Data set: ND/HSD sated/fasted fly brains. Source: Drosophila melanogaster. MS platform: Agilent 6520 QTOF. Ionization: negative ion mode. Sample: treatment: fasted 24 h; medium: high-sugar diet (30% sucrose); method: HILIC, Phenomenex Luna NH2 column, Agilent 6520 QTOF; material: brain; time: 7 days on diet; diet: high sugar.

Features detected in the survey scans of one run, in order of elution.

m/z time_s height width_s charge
241.058 99 1.0e3 24 -
568.500 99 9.9e2 9 -
596.334 99 9.5e2 9 -
212.076 99 7.6e2 23 -
439.322 99 6.4e2 8 -
314.080 100 1.8e3 10 -
562.513 100 8.7e2 8 -
158.126 100 7.1e2 12 -
525.281 100 6.7e2 9 -
613.539 100 6.7e2 9 -
396.347 101 1.6e3 10 1
508.476 101 1.6e3 6 1
171.139 101 1.3e3 36 -
210.914 101 1.2e3 8 -
534.486 101 1.1e3 6 -
507.488 101 9.4e2 8 -
594.513 101 7.4e2 15 -
402.311 102 1.4e3 8 -
585.515 102 1.3e3 8 -
149.009 102 1.3e3 12 -
253.030 102 9.8e2 11 -
91.022 102 9.7e2 43 -
219.173 102 9.5e2 8 -
371.069 102 8.7e2 8 -
549.539 102 8.6e2 7 -
281.418 102 8.0e2 6 -
614.530 102 7.4e2 6 -
545.456 102 7.2e2 9 -
428.345 102 6.6e2 28 -
316.241 102 6.6e2 5 -
417.321 103 1.9e3 11 1
598.512 103 1.9e3 5 -
308.294 103 1.7e3 6 1
543.460 103 1.0e3 10 -
166.045 103 8.0e2 20 -
284.273 103 7.1e2 7 -
671.143 103 7.1e2 17 -
350.308 103 7.0e2 6 -
570.468 104 1.3e3 5 -
411.274 104 1.2e3 8 1
299.035 104 8.4e2 9 -
613.545 104 8.4e2 11 -
334.232 104 6.5e2 5 -
276.232 105 1.5e3 14 -
1042.042 105 1.5e3 4 -
332.234 105 1.4e3 7 -
120.037 105 1.1e3 10 -
704.463 105 1.1e3 5 -
240.062 105 1.1e3 8 -
958.972 105 1.0e3 15 -
669.161 105 9.8e2 9 -
968.996 105 9.0e2 20 -
338.271 105 8.5e2 17 -
794.007 105 8.2e2 21 -
1031.979 105 7.6e2 9 -
770.560 105 7.0e2 10 -
994.031 105 6.6e2 11 -
1062.018 105 6.4e2 53 -
830.608 106 1.9e3 5 1
804.571 106 1.3e3 11 1
828.568 106 1.3e3 9 -
802.569 106 1.1e3 12 -
310.240 106 1.1e3 5 -
768.544 106 1.1e3 32 -
645.120 106 1.0e3 9 -
298.262 106 9.6e2 14 -
659.475 106 9.3e2 5 -
807.991 106 7.7e2 61 -
726.515 106 7.6e2 5 -
812.543 107 1.9e3 31 1
671.464 107 1.4e3 31 1
762.533 107 1.2e3 8 -
691.460 107 8.3e2 6 -
724.501 107 6.6e2 7 -
669.452 107 6.6e2 13 -
725.506 108 9.7e2 10 -
876.546 108 8.8e2 21 1
782.568 108 8.3e2 10 -
786.537 108 7.7e2 16 -
796.543 108 7.4e2 11 -
578.339 109 1.5e3 9 -
852.540 109 1.4e3 32 1
582.348 109 1.4e3 6 -
554.328 109 1.2e3 7 -
854.556 109 1.0e3 33 1
673.475 109 1.0e3 9 -
556.324 109 9.9e2 6 -
693.449 109 9.8e2 7 -
780.546 109 8.8e2 9 -
762.525 109 8.7e2 28 1
314.267 109 8.6e2 11 -
285.100 110 1.9e3 48 -
193.052 110 1.5e3 32 -
578.348 110 1.4e3 7 -
233.045 110 1.2e3 16 -
253.035 110 1.1e3 7 -
723.495 110 1.1e3 17 -
552.328 110 7.6e2 7 -
719.471 110 7.4e2 13 -
880.570 110 7.4e2 35 -
